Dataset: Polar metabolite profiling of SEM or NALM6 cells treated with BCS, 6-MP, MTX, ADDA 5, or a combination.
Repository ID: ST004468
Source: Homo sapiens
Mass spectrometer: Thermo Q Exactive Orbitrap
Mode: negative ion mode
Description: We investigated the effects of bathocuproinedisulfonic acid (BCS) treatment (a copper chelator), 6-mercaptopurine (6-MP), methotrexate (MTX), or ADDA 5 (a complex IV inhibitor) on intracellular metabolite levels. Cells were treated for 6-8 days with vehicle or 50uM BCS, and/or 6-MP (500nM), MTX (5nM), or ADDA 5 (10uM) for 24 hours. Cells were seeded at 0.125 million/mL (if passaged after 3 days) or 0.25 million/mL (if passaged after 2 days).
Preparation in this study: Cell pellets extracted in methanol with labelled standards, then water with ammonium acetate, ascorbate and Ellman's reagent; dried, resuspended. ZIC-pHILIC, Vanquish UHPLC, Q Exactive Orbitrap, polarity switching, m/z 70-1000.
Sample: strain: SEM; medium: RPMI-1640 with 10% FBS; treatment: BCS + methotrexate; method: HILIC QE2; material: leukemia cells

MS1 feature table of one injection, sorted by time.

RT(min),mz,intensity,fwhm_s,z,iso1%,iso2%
9.09,348.063,2.8e5,7,-,-,-
9.10,449.074,6.3e5,5,1,18,-
9.10,347.043,5.3e5,4,-,-,-
9.10,121.042,5.1e5,13,-,-,-
9.10,201.022,5.1e5,7,-,-,-
9.10,91.022,3.3e5,28,-,-,-
9.10,280.067,3.3e5,23,-,-,-
9.10,429.048,3.1e5,4,-,-,-
9.10,135.058,3.1e5,26,-,-,-
9.10,361.022,2.1e5,6,-,-,-
9.10,278.999,1.4e5,6,-,-,-
9.10,309.916,1.4e5,12,-,-,-
9.10,455.040,1.4e5,10,-,-,-
9.12,426.937,6.2e5,3,-,-,-
9.12,276.987,4.6e5,3,-,-,-
9.12,192.024,2.1e6,18,-,-,-
9.12,374.042,2.0e6,34,-,-,-
9.12,169.993,1.1e6,9,-,-,-
9.12,152.990,8.9e5,22,-,-,-
9.12,283.264,8.9e5,29,-,-,-
9.12,570.998,8.8e5,3,-,-,-
9.12,203.021,8.6e5,21,-,-,-
9.12,199.037,8.5e5,9,-,-,-
9.12,363.057,4.7e5,10,-,-,-
9.12,123.058,4.4e5,10,-,-,-
9.12,456.087,4.3e5,12,-,-,-
9.12,76.970,4.2e5,26,-,-,-
9.12,369.057,4.2e5,13,-,-,-
9.12,344.045,4.0e5,18,1,34,51
9.12,110.026,4.0e5,26,-,-,-
9.12,389.034,3.8e5,7,-,-,-
9.12,447.059,3.3e5,4,-,-,-
9.12,264.072,2.7e5,8,-,-,-
9.12,386.042,2.3e5,4,-,-,-
9.12,309.047,2.3e5,4,-,-,-
9.12,448.078,2.2e5,7,-,-,-
9.12,390.998,2.2e5,6,-,-,-
9.12,247.093,1.8e5,4,-,-,-
9.12,364.052,1.8e5,6,-,-,-
9.12,262.065,1.8e5,9,-,-,-
9.12,447.078,1.7e5,9,-,-,-
9.12,445.077,1.6e5,4,-,-,-
9.12,441.089,1.5e5,7,-,-,-
9.12,263.088,1.5e5,9,-,-,-
9.14,379.052,5.8e5,8,-,-,-
9.15,146.067,7.8e5,13,-,-,-
9.15,217.036,6.5e5,10,-,-,-
9.15,387.037,6.1e5,7,-,-,-
9.15,374.053,4.2e5,6,-,-,-
9.15,365.036,3.1e5,7,-,-,-
9.15,375.056,2.7e5,4,-,-,-
9.15,456.024,2.5e5,16,-,-,-
9.15,256.236,2.0e5,28,-,-,-
9.15,353.071,1.8e5,3,-,-,-
9.17,609.936,1.5e5,16,-,-,-
9.17,272.089,1.4e6,54,-,-,-
9.17,131.036,7.8e5,7,-,-,-
9.17,126.004,7.1e5,10,-,-,-
9.17,322.022,6.9e5,9,-,-,-
9.17,361.048,6.6e5,24,-,-,-
9.17,341.073,4.5e5,4,-,-,-
9.17,522.089,4.5e5,7,-,-,-
9.17,393.079,3.7e5,8,1,9,-
9.17,386.066,3.7e5,4,-,-,-
9.17,275.041,3.3e5,4,-,-,-
9.19,369.004,5.3e5,13,1,12,-
9.20,127.053,1.9e6,13,-,-,-
9.20,607.940,1.5e6,15,1,31,-
9.20,88.988,7.2e5,21,-,-,-
9.20,109.042,4.0e5,10,-,-,-
9.20,229.036,2.8e5,4,-,-,-
9.21,317.052,1.4e5,15,-,-,-
9.22,128.037,1.6e6,29,-,-,-
9.22,157.015,1.5e6,20,-,-,-
9.22,170.011,1.4e6,16,-,-,-
9.22,351.042,1.2e6,6,-,-,-
9.22,73.029,1.1e6,20,-,-,-
9.24,271.004,4.3e5,10,-,-,-
9.24,260.994,1.5e6,4,-,-,-
9.24,229.988,1.4e6,4,-,-,-
9.24,276.989,1.3e6,4,-,-,-
9.24,373.029,1.3e6,4,-,-,-
9.24,117.009,1.1e6,18,-,-,-
9.24,426.940,7.5e5,4,-,-,-
9.24,572.007,7.3e5,4,-,-,-
9.24,364.993,4.6e5,4,-,-,-
9.24,303.466,4.3e5,10,-,-,-
9.27,231.063,1.2e6,13,-,-,-
9.27,72.993,1.2e6,15,-,-,-
9.27,233.031,5.6e5,4,-,-,-
9.27,394.016,5.2e5,4,-,-,-
9.27,407.012,4.6e5,6,-,-,-
9.27,333.067,4.5e5,4,-,-,-
9.27,431.094,4.0e5,4,1,5,-
9.27,392.064,3.8e5,4,-,-,-
9.27,342.058,3.6e5,12,-,-,-
9.29,393.014,6.8e5,7,-,-,-
9.29,349.042,3.8e5,4,-,-,-
9.32,83.014,1.3e6,39,-,-,-
9.32,143.000,1.2e6,35,-,-,-
9.32,353.993,8.2e5,16,-,-,-
9.32,389.014,7.1e5,15,1,7,-
9.32,549.059,6.4e5,22,-,-,-
9.32,382.062,5.0e5,4,-,-,-
9.32,338.073,4.8e5,4,-,-,-
9.32,240.063,4.8e5,4,-,-,-
9.32,550.061,4.1e5,10,-,-,-
9.32,307.068,4.0e5,4,-,-,-
9.32,387.039,3.8e5,4,-,-,-
9.32,488.074,3.5e5,4,-,-,-
9.32,450.091,3.2e5,4,-,-,-
9.34,406.009,2.2e6,28,-,-,-
9.34,182.010,2.1e6,41,-,-,-
9.34,112.989,1.7e6,16,-,-,-
9.34,375.004,1.4e6,19,1,33,-
9.34,409.099,1.4e6,34,-,-,-
9.34,253.003,1.2e6,13,-,-,-
9.34,229.977,1.1e6,19,-,-,-
9.34,234.992,8.8e5,9,-,-,-
9.34,472.055,5.9e5,10,-,-,-
9.34,259.984,4.8e5,4,-,-,-
9.34,276.987,4.5e5,4,-,-,-
9.34,259.977,3.9e5,4,-,-,-
9.34,570.999,3.2e5,9,-,-,-
9.36,397.110,1.9e5,30,-,-,-
9.37,131.048,1.4e6,12,-,-,-
9.37,103.004,4.9e5,7,-,-,-
9.37,433.065,3.5e5,7,-,-,-
9.37,341.110,3.4e5,4,-,-,-
9.38,423.079,2.5e5,16,-,-,-
9.39,139.005,5.1e5,7,-,-,-
9.39,115.038,4.5e5,6,-,-,-
9.39,449.076,4.2e5,4,-,-,-
9.39,360.094,3.8e5,4,-,-,-
9.39,375.014,3.7e5,4,-,-,-
9.39,529.086,3.6e5,4,-,-,-
9.39,236.998,3.6e5,4,-,-,-
9.39,494.079,3.4e5,4,-,-,-
9.41,682.132,2.0e5,15,-,-,-
9.41,437.020,1.4e5,25,-,-,-
9.41,175.005,1.9e6,7,-,-,-
9.41,345.058,1.5e6,15,-,-,-
9.41,290.990,8.2e5,19,-,-,-
9.41,459.088,3.9e5,7,-,-,-
9.41,431.095,3.8e5,4,1,7,-
9.41,316.068,3.4e5,4,-,-,-
9.41,363.038,3.0e5,4,-,-,-
9.44,174.992,9.9e5,6,-,-,-
9.44,373.029,8.6e5,4,-,-,-
9.44,348.058,4.5e5,12,-,-,-
9.44,496.095,3.2e5,15,-,-,-
9.46,332.076,8.7e5,39,-,-,-
9.46,188.057,7.0e5,9,-,-,-
9.46,432.061,6.7e5,12,-,-,-
9.46,503.079,5.1e5,4,1,9,-
9.46,259.046,4.0e5,19,-,-,-
9.46,535.027,3.4e5,32,-,-,-
9.46,362.110,3.0e5,7,-,-,-
9.46,349.079,2.8e5,4,-,-,-
9.46,251.041,2.8e5,4,-,-,-
9.46,458.040,2.5e5,7,-,-,-
9.48,391.089,3.3e5,24,-,-,-
9.49,321.047,1.8e6,26,1,17,-
9.49,135.058,1.5e6,12,-,-,-
9.49,175.050,1.4e6,6,-,-,-
9.49,255.062,1.2e6,10,1,7,-
9.49,254.992,1.1e6,7,-,-,-
9.49,337.089,1.0e6,13,-,-,-
9.49,175.052,9.9e5,4,-,-,-
9.49,461.075,7.4e5,9,1,12,-
9.49,291.072,5.5e5,12,1,8,-
9.49,169.015,5.1e5,28,-,-,-
9.49,242.068,3.9e5,12,-,-,-
9.49,468.100,3.0e5,12,-,-,-
9.49,337.079,2.8e5,6,-,-,-
9.49,230.067,2.6e5,4,-,-,-
9.49,281.051,2.3e5,7,-,-,-
9.49,535.075,2.2e5,23,-,-,-
9.51,292.067,1.3e6,16,1,17,-
9.51,153.021,6.1e5,15,-,-,-
9.51,219.052,6.0e5,13,-,-,-
9.51,339.057,4.7e5,51,-,-,-
9.51,183.031,4.6e5,7,-,-,-
9.51,128.009,4.6e5,7,-,-,-
9.51,210.035,4.6e5,6,-,-,-
9.51,327.034,4.4e5,11,-,-,-
9.51,229.047,4.0e5,9,-,-,-
9.51,125.026,4.0e5,41,-,-,-
9.51,303.036,2.8e5,4,-,-,-
9.51,389.034,2.8e5,12,-,-,-
9.51,314.052,2.8e5,6,-,-,-
9.51,121.042,2.5e5,9,-,-,-
9.51,534.959,2.4e5,12,-,-,-
9.51,278.053,2.3e5,9,-,-,-
9.51,346.062,1.9e5,13,-,-,-
9.51,362.074,1.8e5,4,-,-,-
9.51,545.138,1.5e5,9,-,-,-
9.53,263.041,3.3e5,9,-,-,-
9.54,247.046,1.6e6,18,1,13,-
9.54,278.060,8.8e5,13,1,26,-
